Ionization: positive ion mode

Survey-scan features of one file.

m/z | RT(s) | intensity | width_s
804.595 | 985 | 4.9e1 | 4
707.465 | 985 | 4.8e1 | 7
385.283 | 985 | 4.6e1 | 8
322.283 | 985 | 3.9e1 | 5
535.475 | 985 | 1.2e2 | 18
507.444 | 985 | 1.2e2 | 10
532.463 | 985 | 1.1e2 | 15
466.408 | 985 | 9.6e1 | 8
519.440 | 985 | 8.9e1 | 10
545.457 | 985 | 8.9e1 | 4
640.543 | 985 | 8.7e1 | 3
399.291 | 985 | 7.2e1 | 3
641.526 | 985 | 6.9e1 | 8
624.512 | 985 | 5.8e1 | 10
371.268 | 985 | 5.7e1 | 6
803.584 | 985 | 4.6e1 | 5
675.629 | 985 | 4.6e1 | 6
714.655 | 985 | 4.4e1 | 6
556.424 | 986 | 1.4e2 | 4
650.615 | 986 | 1.2e2 | 14
557.444 | 986 | 1.1e2 | 6
559.465 | 986 | 8.7e1 | 3
504.432 | 986 | 8.7e1 | 5
638.628 | 986 | 7.5e1 | 6
446.332 | 986 | 6.0e1 | 2
429.307 | 986 | 5.4e1 | 6
652.537 | 986 | 5.1e1 | 5
793.535 | 986 | 1.5e2 | 9
494.452 | 986 | 1.2e2 | 4
616.553 | 986 | 1.1e2 | 8
455.378 | 986 | 1.1e2 | 6
624.611 | 986 | 8.9e1 | 6
453.401 | 986 | 7.3e1 | 3
853.534 | 986 | 5.6e1 | 7
397.325 | 986 | 5.5e1 | 8
542.416 | 987 | 1.4e2 | 17
571.449 | 987 | 1.1e2 | 5
539.517 | 987 | 9.9e1 | 7
509.462 | 987 | 9.7e1 | 6
557.435 | 987 | 9.5e1 | 5
662.617 | 987 | 9.3e1 | 4
475.385 | 987 | 7.8e1 | 3
102.082 | 987 | 7.4e1 | 5
809.512 | 987 | 5.6e1 | 6
541.535 | 987 | 4.8e1 | 13
601.489 | 987 | 1.2e2 | 14
549.495 | 987 | 1.2e2 | 7
523.470 | 987 | 1.1e2 | 3
551.509 | 987 | 1.1e2 | 3
507.449 | 987 | 9.5e1 | 7
435.352 | 987 | 9.5e1 | 13
610.589 | 987 | 9.3e1 | 3
422.354 | 987 | 6.5e1 | 8
393.310 | 987 | 6.4e1 | 8
699.587 | 987 | 5.8e1 | 5
470.455 | 987 | 4.8e1 | 7
839.562 | 987 | 4.7e1 | 4
749.508 | 988 | 1.4e2 | 8
525.483 | 988 | 1.2e2 | 7
452.390 | 988 | 9.8e1 | 6
668.578 | 988 | 8.5e1 | 2
473.349 | 988 | 7.7e1 | 9
802.592 | 988 | 6.7e1 | 8
623.495 | 988 | 6.2e1 | 3
683.559 | 988 | 5.7e1 | 4
617.562 | 988 | 5.7e1 | 5
660.483 | 988 | 5.2e1 | 4
925.228 | 988 | 4.8e1 | 11
363.291 | 988 | 4.4e1 | 9
927.216 | 988 | 4.1e1 | 11
563.501 | 988 | 1.3e2 | 7
391.283 | 988 | 1.1e2 | 17
543.432 | 988 | 1.0e2 | 4
451.373 | 988 | 9.0e1 | 3
490.416 | 988 | 7.7e1 | 5
758.568 | 988 | 7.6e1 | 11
541.425 | 988 | 7.3e1 | 15
759.579 | 988 | 6.1e1 | 4
419.320 | 988 | 5.4e1 | 5
284.294 | 988 | 5.0e1 | 6
795.529 | 988 | 5.0e1 | 9
143.959 | 988 | 5.0e1 | 9
484.478 | 988 | 4.8e1 | 8
460.356 | 988 | 4.4e1 | 6
581.451 | 988 | 4.3e1 | 4
513.497 | 988 | 4.2e1 | 6
573.454 | 989 | 1.4e2 | 10
445.315 | 989 | 1.3e2 | 6
644.580 | 989 | 9.9e1 | 6
512.503 | 989 | 9.7e1 | 12
703.527 | 989 | 8.0e1 | 3
515.411 | 989 | 7.6e1 | 5
760.547 | 989 | 4.8e1 | 4
581.556 | 989 | 1.0e2 | 7
545.446 | 989 | 1.0e2 | 7
443.325 | 989 | 8.7e1 | 28
503.406 | 989 | 7.5e1 | 4
924.240 | 989 | 6.5e1 | 6
411.352 | 989 | 6.3e1 | 4
619.425 | 989 | 5.3e1 | 4
926.225 | 989 | 4.8e1 | 7
574.502 | 990 | 1.4e2 | 8
459.338 | 990 | 8.6e1 | 4
623.602 | 990 | 6.4e1 | 12
716.524 | 990 | 5.8e1 | 5
568.556 | 990 | 1.5e2 | 9
705.489 | 990 | 1.4e2 | 10
598.502 | 990 | 8.9e1 | 4
527.407 | 990 | 8.9e1 | 7
511.474 | 990 | 7.8e1 | 4
553.531 | 990 | 7.7e1 | 2
462.378 | 990 | 6.7e1 | 6
497.466 | 990 | 5.7e1 | 10
408.352 | 990 | 5.5e1 | 5
352.294 | 990 | 4.5e1 | 5
442.342 | 990 | 4.1e1 | 7
702.519 | 991 | 1.5e2 | 25
575.474 | 991 | 1.4e2 | 3
670.556 | 991 | 1.3e2 | 20
558.468 | 991 | 1.1e2 | 13
684.568 | 991 | 1.0e2 | 4
586.427 | 991 | 8.1e1 | 3
380.312 | 991 | 8.0e1 | 13
790.571 | 991 | 7.0e1 | 3
396.322 | 991 | 1.3e2 | 9
591.529 | 991 | 1.2e2 | 4
532.455 | 991 | 1.2e2 | 9
438.366 | 991 | 1.1e2 | 3
735.421 | 991 | 1.0e2 | 6
543.417 | 991 | 9.8e1 | 3
491.417 | 991 | 9.2e1 | 3
619.570 | 991 | 8.7e1 | 9
473.362 | 991 | 7.5e1 | 5
680.652 | 991 | 6.2e1 | 5
336.291 | 991 | 5.8e1 | 4
702.662 | 991 | 4.6e1 | 8
927.230 | 991 | 4.5e1 | 5
625.618 | 991 | 3.9e1 | 3
670.545 | 992 | 1.4e2 | 8
556.432 | 992 | 1.4e2 | 17
661.476 | 992 | 1.2e2 | 8
452.385 | 992 | 9.4e1 | 6
478.419 | 992 | 8.8e1 | 8
662.626 | 992 | 8.8e1 | 5
467.404 | 992 | 8.7e1 | 5
715.563 | 992 | 7.1e1 | 4
721.460 | 992 | 5.8e1 | 5
474.372 | 992 | 5.7e1 | 5
369.306 | 992 | 4.8e1 | 10
660.610 | 992 | 1.0e2 | 8
425.364 | 992 | 8.1e1 | 16
583.575 | 992 | 6.8e1 | 11
421.340 | 992 | 6.6e1 | 26
647.601 | 992 | 6.1e1 | 7
426.379 | 992 | 5.4e1 | 6
618.437 | 992 | 4.7e1 | 4
349.283 | 992 | 4.7e1 | 9
609.589 | 993 | 7.9e1 | 4
504.421 | 993 | 7.7e1 | 5
555.544 | 993 | 6.3e1 | 4
677.437 | 993 | 5.8e1 | 5
611.593 | 993 | 5.7e1 | 3
707.488 | 993 | 5.5e1 | 5
422.361 | 993 | 5.3e1 | 8
646.590 | 993 | 1.2e2 | 14
540.528 | 993 | 1.1e2 | 7
626.179 | 993 | 1.1e2 | 11
555.435 | 993 | 7.4e1 | 9
685.562 | 993 | 7.0e1 | 15
583.463 | 993 | 7.0e1 | 4
654.573 | 993 | 6.7e1 | 4
654.184 | 993 | 6.1e1 | 9
597.582 | 993 | 5.8e1 | 3
697.569 | 993 | 5.1e1 | 7
419.315 | 993 | 5.1e1 | 3
736.428 | 993 | 4.8e1 | 5
500.396 | 993 | 4.7e1 | 9
680.663 | 993 | 4.6e1 | 8
142.098 | 993 | 4.0e1 | 5
628.523 | 994 | 1.4e2 | 10
614.159 | 994 | 1.4e2 | 7
519.443 | 994 | 1.0e2 | 6
423.337 | 994 | 9.7e1 | 8
575.502 | 994 | 9.6e1 | 5
599.490 | 994 | 8.7e1 | 10
437.363 | 994 | 8.3e1 | 8
641.517 | 994 | 7.6e1 | 4
703.529 | 994 | 7.3e1 | 3
627.173 | 994 | 5.2e1 | 9
553.522 | 994 | 1.0e2 | 6
584.478 | 994 | 1.0e2 | 11
557.441 | 994 | 9.2e1 | 6
313.229 | 994 | 5.9e1 | 6
669.542 | 994 | 5.8e1 | 4
411.345 | 994 | 5.7e1 | 3
470.447 | 994 | 5.4e1 | 6
625.181 | 995 | 1.5e2 | 10
615.491 | 995 | 1.4e2 | 12
396.322 | 995 | 1.4e2 | 9
491.408 | 995 | 9.1e1 | 4
